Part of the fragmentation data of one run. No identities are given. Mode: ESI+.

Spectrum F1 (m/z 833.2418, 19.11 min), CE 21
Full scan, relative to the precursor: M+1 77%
TALL: 833.2402
MEDIUM: 170.1538 170.1910 299.0614 355.0699 356.0708 359.0282 660.3618 818.3247

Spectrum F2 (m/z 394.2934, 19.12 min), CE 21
TALL: 107.9382 132.0953 150.0263 209.1176 214.7987 283.8326 358.8107 394.2958

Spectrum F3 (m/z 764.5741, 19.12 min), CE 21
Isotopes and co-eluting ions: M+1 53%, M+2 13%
TALL: 102.1276 764.5737

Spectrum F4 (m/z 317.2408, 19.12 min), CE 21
TALL: 102.1277
MEDIUM: 229.2812 236.7336 310.6646

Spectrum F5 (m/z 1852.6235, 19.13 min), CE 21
TALL: 293.9557 363.5204 548.0806 569.1285 602.4347 686.8016

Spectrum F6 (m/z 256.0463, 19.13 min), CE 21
TALL: 194.0093 256.0459
MEDIUM: 125.1074 174.1061

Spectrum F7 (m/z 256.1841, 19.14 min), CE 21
TALL: 256.1840
SHORT: 125.1072 194.0093

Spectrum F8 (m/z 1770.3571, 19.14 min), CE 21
TALL: 156.0878 232.5416 562.2532 1185.8258

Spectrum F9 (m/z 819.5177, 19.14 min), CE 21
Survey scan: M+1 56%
TALL: 156.1743 255.1724 431.1264 542.7059 543.1600 625.0079 647.9583

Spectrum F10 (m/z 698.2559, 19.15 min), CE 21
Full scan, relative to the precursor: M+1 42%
TALL: 239.0946 698.2548
MEDIUM: 113.9055 114.9932 139.0210 161.8135 221.0838 225.0423 295.1042 299.0619 434.8700 506.7766

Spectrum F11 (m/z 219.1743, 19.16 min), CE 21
TALL: 219.1743
MEDIUM: 203.0850
SHORT: 80.9159 177.0903 213.9473

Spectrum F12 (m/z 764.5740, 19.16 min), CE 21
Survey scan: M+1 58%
TALL: 102.1277 103.1311
MEDIUM: 84.0236 177.8170 284.9013 625.0125 643.6029

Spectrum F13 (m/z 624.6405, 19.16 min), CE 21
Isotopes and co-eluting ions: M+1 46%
TALL: 88.1121 513.2548
MEDIUM: 89.1155 221.0856 270.2898 566.5684 569.3204

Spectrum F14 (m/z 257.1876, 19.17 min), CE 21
TALL: 257.1875
SHORT: 67.9922 69.9374 99.0175 147.0514 164.9820 195.0130 196.0063 246.2400

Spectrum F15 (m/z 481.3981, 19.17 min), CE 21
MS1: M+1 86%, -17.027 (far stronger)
TALL: 283.1740 363.7895 381.7999 422.8393
MEDIUM: 133.0858 209.9537 214.7591 237.8340 273.8381 318.7917 323.1340 440.8504

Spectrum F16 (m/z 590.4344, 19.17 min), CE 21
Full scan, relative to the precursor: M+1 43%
TALL: 102.1276 590.4325
MEDIUM: 80.9336 271.9543 302.0500 327.8251 373.0484 378.2448 380.6709 390.4766 547.6579

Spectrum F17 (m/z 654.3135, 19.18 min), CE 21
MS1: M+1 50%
TALL: 88.1121
MEDIUM: 83.9596 89.1156 227.7625 356.4022 509.1629

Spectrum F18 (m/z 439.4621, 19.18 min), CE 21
TALL: 69.0432 85.0967 303.1194 323.8325 376.9529 418.2959

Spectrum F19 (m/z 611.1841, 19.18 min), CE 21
TALL: 355.0705 356.0693 537.5347 611.1832
MEDIUM: 70.0301 114.0872 218.1269 490.5286

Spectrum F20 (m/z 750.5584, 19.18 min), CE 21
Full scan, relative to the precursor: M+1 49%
TALL: 88.1120 750.5583

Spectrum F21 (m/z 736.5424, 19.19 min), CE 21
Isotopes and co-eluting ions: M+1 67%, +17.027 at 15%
TALL: 736.5416
MEDIUM: 202.0777 551.3271 607.3900 663.4570
SHORT: 105.9157 203.0804 323.6872 376.8494 495.2671

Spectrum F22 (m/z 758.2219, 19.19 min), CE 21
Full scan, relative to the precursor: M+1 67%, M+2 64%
TALL: 758.2214
MEDIUM: 149.0449 202.0778 221.0845 239.0954 281.0509 299.0616 341.0181 355.0697 359.0285 415.0356 429.0888 503.1070
SHORT: 134.0582 220.2279 225.0432 295.1028

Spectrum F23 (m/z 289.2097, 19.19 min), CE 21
TALL: 88.1121 202.0780
MEDIUM: 65.9849 110.9873 111.8899 113.9529

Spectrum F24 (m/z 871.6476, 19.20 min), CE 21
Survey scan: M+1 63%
TALL: 202.0776 209.2014
MEDIUM: 158.9528 175.8510 316.8912 532.0323 694.3334

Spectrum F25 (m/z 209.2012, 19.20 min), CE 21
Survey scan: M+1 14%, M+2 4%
TALL: 209.2011
SHORT: 149.0233 167.0340 202.0778

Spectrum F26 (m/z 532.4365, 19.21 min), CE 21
TALL: 142.1224 202.0778
MEDIUM: 121.8982 129.1487 383.3322

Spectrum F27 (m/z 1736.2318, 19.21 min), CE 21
TALL: 204.3770 207.7244 328.2439 352.9254 363.9142 559.3609 576.8820 610.5842 619.4384 689.3318 691.0729 1333.3556 1626.3192

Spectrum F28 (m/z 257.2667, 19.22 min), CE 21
TALL: 257.2669
MEDIUM: 202.0777
SHORT: 55.0226 68.9338 88.0467 89.1015 105.8574 139.8503 139.8574 195.0128 196.0049

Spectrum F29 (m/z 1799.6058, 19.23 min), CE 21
TALL: 202.0779
MEDIUM: 217.7528 249.5876 314.6198 1225.4258

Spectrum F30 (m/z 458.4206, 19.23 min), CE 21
TALL: 68.9415 74.8914 88.1120 109.1116 165.0058 297.9639 338.0855

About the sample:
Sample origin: Homo sapiens; human cytomegalovirus
MS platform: Thermo Orbitrap Exploris 240
Sample: treatment: HCMV infection with vehicle (water); method: positive mode, reversed phase C18; strain: primary human foreskin fibroblasts (HFF); time: 72 hours post infection; material: cultured primary fibroblast cells; chromatography: Reversed phase; Phenomenex Kinetex C18 (100 x 2.1mm,2.6um)
Data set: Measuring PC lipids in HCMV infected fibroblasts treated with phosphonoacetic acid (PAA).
